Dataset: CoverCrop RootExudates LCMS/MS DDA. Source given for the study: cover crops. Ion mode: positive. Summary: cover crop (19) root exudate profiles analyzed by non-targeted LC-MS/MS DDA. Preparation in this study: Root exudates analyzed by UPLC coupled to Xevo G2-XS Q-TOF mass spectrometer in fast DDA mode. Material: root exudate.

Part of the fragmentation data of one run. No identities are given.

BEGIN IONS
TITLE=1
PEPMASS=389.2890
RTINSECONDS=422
81.0416 5
84.0958 7
90.9736 12
207.1473 23
207.1562 31
208.1545 12
225.1546 34
225.1640 26
228.0830 6
307.1298 8
307.1597 7
307.2266 19
307.2397 100
308.2454 19
330.1226 7
330.2029 8
331.1547 9
331.1997 5
END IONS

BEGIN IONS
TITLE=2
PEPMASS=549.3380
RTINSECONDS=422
87.0466 43
150.0690 41
192.1375 33
229.0427 39
254.0750 39
263.1184 36
284.9529 43
304.9471 37
308.2028 100
309.0926 63
327.1526 47
344.9953 34
361.2114 36
410.0671 61
459.1374 84
468.2177 38
514.4183 34
533.2666 37
END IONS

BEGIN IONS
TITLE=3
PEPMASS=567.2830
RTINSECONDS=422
173.0875 28
187.1422 40
217.1479 28
248.1136 34
275.2240 43
309.1381 87
315.1923 31
365.2114 58
437.2009 57
447.1285 100
455.8977 39
467.2548 29
507.2397 33
514.2664 29
532.1401 28
543.2986 29
549.2944 49
558.3737 43
END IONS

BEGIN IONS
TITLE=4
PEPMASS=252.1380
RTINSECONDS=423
50.0145 6
105.0758 25
119.0551 12
152.0357 10
161.0605 100
167.0844 6
171.0312 6
181.1113 10
192.0937 25
197.1240 7
203.0751 7
207.1227 9
217.1045 6
222.1283 10
222.1383 16
235.1038 12
235.1148 37
235.1267 25
END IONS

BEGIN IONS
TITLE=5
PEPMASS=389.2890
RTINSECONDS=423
156.0653 8
162.1238 10
207.0890 8
207.1436 26
207.1540 38
215.1477 10
224.8688 12
225.1546 23
225.1639 29
255.1539 9
263.0522 7
289.2265 9
289.8117 8
307.2353 100
307.2482 66
308.2241 8
308.2460 35
349.2047 19
END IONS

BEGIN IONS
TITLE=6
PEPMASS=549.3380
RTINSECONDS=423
134.1106 50
243.9228 35
251.1220 37
265.1063 35
286.2074 100
291.1620 44
299.1501 40
315.0758 46
344.1822 50
357.1921 38
366.3201 49
384.9247 35
389.1910 37
392.1418 44
450.2771 35
468.8642 44
489.2399 68
531.2398 81
END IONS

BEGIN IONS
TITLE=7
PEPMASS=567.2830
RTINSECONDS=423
89.0575 64
166.1238 39
176.1485 36
183.1026 44
246.1444 47
291.1625 47
294.0596 36
375.3152 100
402.1908 57
432.9712 36
469.2930 97
482.2372 35
485.2481 85
486.2952 37
519.0406 45
538.2933 43
541.2721 63
550.2452 60
END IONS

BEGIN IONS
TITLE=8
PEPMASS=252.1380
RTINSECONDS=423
77.0402 6
103.0583 6
105.0680 13
105.0739 19
107.0945 10
110.1148 6
111.1249 7
115.0549 11
135.1171 8
154.0948 8
161.0582 100
172.1142 8
178.1596 6
191.0902 9
192.0955 30
224.1434 7
235.1148 73
236.1476 10
END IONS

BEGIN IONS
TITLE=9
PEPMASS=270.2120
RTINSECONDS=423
69.0717 35
74.0601 57
93.0721 32
97.0640 56
100.0765 32
100.1117 64
107.0864 51
107.0935 27
111.0779 27
116.0711 100
116.0782 33
135.1160 82
147.0634 30
153.1342 64
167.0859 27
169.8778 27
208.1233 28
252.1731 26
END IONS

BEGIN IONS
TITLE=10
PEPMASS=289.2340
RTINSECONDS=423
122.1078 4
125.1080 100
126.1161 2
201.1262 3
207.1869 54
208.2036 5
274.0898 2
END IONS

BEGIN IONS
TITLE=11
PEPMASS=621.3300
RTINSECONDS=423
99.9889 16
133.0882 18
151.0936 17
207.0713 29
268.8102 16
304.2326 21
316.8861 17
333.9394 17
337.0272 31
383.2559 16
409.2717 16
413.1165 20
413.1353 100
432.1946 19
496.2840 31
592.3311 38
603.4254 16
613.3408 24
END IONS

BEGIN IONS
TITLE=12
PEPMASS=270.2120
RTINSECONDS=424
69.0748 33
83.0871 68
86.0664 24
93.0683 44
95.0866 22
95.0921 22
97.0649 100
100.0763 48
100.1099 23
100.1160 31
107.0888 36
111.1182 47
111.1268 55
116.0715 37
128.1444 48
135.1141 79
226.1658 39
241.1882 23
END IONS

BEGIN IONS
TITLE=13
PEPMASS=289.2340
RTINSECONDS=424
91.0519 4
92.0560 3
119.0927 4
125.1090 100
126.1121 9
144.9207 3
145.0654 4
149.0945 3
205.0903 3
206.1063 3
207.1843 43
207.1986 15
208.1851 9
208.1921 6
213.0428 3
230.1568 5
232.1447 3
272.1363 3
END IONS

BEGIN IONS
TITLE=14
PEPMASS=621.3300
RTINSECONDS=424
112.9901 38
133.0876 62
133.0953 72
166.0974 42
237.0809 43
367.0933 52
413.0624 75
413.1273 86
442.7279 39
454.1789 75
463.2524 38
508.0903 41
529.4165 42
539.8183 38
543.3008 46
582.0385 36
593.3308 100
603.3096 41
END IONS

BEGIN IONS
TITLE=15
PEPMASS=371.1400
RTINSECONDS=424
142.0551 24
200.9993 26
205.1733 30
255.0800 100
267.1155 26
267.1272 44
269.1026 31
270.1114 26
272.1165 51
272.1394 24
290.2104 42
297.1685 37
315.1024 95
315.1184 65
316.1237 21
330.1343 25
330.2573 69
331.1868 33
END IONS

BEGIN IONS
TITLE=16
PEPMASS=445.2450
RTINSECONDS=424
185.0806 4
188.0274 2
206.0483 66
207.0487 4
240.2339 100
241.2370 14
276.8710 3
307.2669 16
307.2831 4
308.2888 6
318.2073 2
326.2779 2
405.1389 2
427.1765 2
445.2398 2
END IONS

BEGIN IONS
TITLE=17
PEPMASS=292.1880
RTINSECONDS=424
67.0517 55
81.0749 41
86.0996 42
97.0704 62
109.1060 41
112.9936 52
145.0613 59
164.9927 68
177.0969 48
183.1382 59
187.1044 38
191.1113 42
194.1105 100
202.0374 68
206.1130 68
210.1981 43
231.1227 93
275.1951 43
END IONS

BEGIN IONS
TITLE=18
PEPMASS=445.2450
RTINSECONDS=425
183.1796 6
188.0393 6
206.0488 57
207.0431 5
207.0544 8
240.2329 100
240.2473 16
241.2350 19
285.2941 6
307.2663 8
307.2779 20
308.2746 6
341.1266 9
345.1807 6
354.2083 4
387.1861 4
390.8538 4
445.2443 4
END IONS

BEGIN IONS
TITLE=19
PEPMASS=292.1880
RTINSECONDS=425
87.0574 25
112.0376 24
112.9890 24
115.0519 24
145.1082 35
151.9905 25
165.0966 42
174.1212 49
176.9460 45
182.1216 53
183.1268 77
223.1051 44
231.1252 39
240.2351 100
249.1886 27
263.1703 50
277.1831 31
284.1974 41
END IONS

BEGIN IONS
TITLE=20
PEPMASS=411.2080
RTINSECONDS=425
197.0782 18
240.2467 18
241.1312 27
252.2868 32
255.1191 36
256.1231 25
285.2184 20
304.9348 19
323.1413 19
329.2114 30
330.2150 22
331.2751 19
351.2174 24
353.1945 87
354.2197 39
371.1374 30
393.2223 100
394.2447 41
END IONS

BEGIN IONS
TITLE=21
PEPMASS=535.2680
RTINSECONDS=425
96.9230 24
109.1015 23
139.9116 24
149.0265 25
165.1358 24
232.8453 19
307.8326 23
361.1919 100
364.1732 21
436.8641 34
444.9480 22
454.8122 20
465.1416 20
495.1679 25
509.3087 23
512.7297 45
518.3572 24
518.4270 22
END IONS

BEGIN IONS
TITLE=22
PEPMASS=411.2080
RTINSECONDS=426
130.0605 8
136.0439 14
167.0951 10
171.1063 14
229.1723 10
233.0104 10
239.1182 13
255.1206 47
311.1984 32
322.2644 13
340.2022 16
353.1950 100
365.2607 17
366.2137 11
371.1779 13
391.1592 10
393.2208 24
393.2332 35
END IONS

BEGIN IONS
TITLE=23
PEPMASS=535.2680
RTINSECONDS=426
122.0688 55
213.1182 64
226.0655 28
299.2037 47
305.2298 34
318.1658 83
324.7356 31
333.1016 39
368.1456 56
383.2131 39
406.9260 29
411.9144 40
435.3365 27
435.7798 58
475.2346 37
503.2689 60
517.2177 27
526.7853 100
END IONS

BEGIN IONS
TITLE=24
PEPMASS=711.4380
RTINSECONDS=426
131.8724 41
320.1491 39
383.2086 39
422.0431 38
432.2882 39
445.3291 39
480.1022 54
480.1948 100
526.3267 49
528.2293 39
547.7955 36
577.7599 46
583.7425 41
584.9583 49
630.9422 62
666.3611 41
678.2934 85
693.3994 52
END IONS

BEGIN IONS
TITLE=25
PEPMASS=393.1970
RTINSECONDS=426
148.1245 29
176.1377 36
179.0739 40
197.1276 51
237.1281 39
261.1961 32
279.2019 32
279.2158 45
305.2100 29
307.1853 49
313.7539 44
333.1964 36
333.2158 38
335.1859 100
335.2059 39
375.2207 28
376.1997 28
393.1999 62
END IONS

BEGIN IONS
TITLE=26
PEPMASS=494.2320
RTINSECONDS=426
136.1183 42
224.1187 42
265.9403 49
303.1317 42
339.0718 61
340.0074 49
341.2671 61
370.1385 75
376.2933 100
404.2178 51
413.2534 47
445.2110 46
454.2373 75
456.2349 59
465.2487 71
485.2641 46
485.7448 81
489.5804 58
END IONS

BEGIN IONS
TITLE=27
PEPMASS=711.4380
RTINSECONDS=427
133.0864 4
334.1435 6
429.1921 8
438.2558 3
458.0017 5
465.6999 11
498.7649 5
569.0908 4
569.3726 4
582.8353 4
630.9457 5
631.2795 4
641.2280 4
651.4117 5
653.3766 4
663.1674 6
689.3336 5
711.4433 100
END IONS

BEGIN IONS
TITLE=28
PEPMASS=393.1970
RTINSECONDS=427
158.0716 40
179.1093 43
227.1093 43
250.0588 39
267.1843 59
277.1393 47
279.1831 34
279.2051 89
280.2117 67
293.8132 34
310.8065 40
330.1411 37
335.1886 47
346.2545 46
353.1726 100
353.2393 48
375.2110 82
393.1956 69
END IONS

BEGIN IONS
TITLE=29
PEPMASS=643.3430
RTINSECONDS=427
111.0838 49
161.0871 55
230.0068 39
306.0592 39
311.0027 49
334.0995 42
337.2639 45
446.3926 95
477.2710 78
491.1799 67
508.3921 64
514.3633 48
515.2411 39
587.7690 49
599.0588 100
618.3466 73
623.6639 48
626.3867 91
END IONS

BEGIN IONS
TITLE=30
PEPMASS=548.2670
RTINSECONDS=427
71.0476 49
337.1635 55
362.8506 41
372.4300 93
373.1765 48
374.3269 49
407.0481 46
439.3041 48
448.2448 48
451.7886 70
466.9316 54
471.0375 48
480.1483 70
490.1547 52
512.2104 43
523.8049 48
545.9380 54
548.2589 100
END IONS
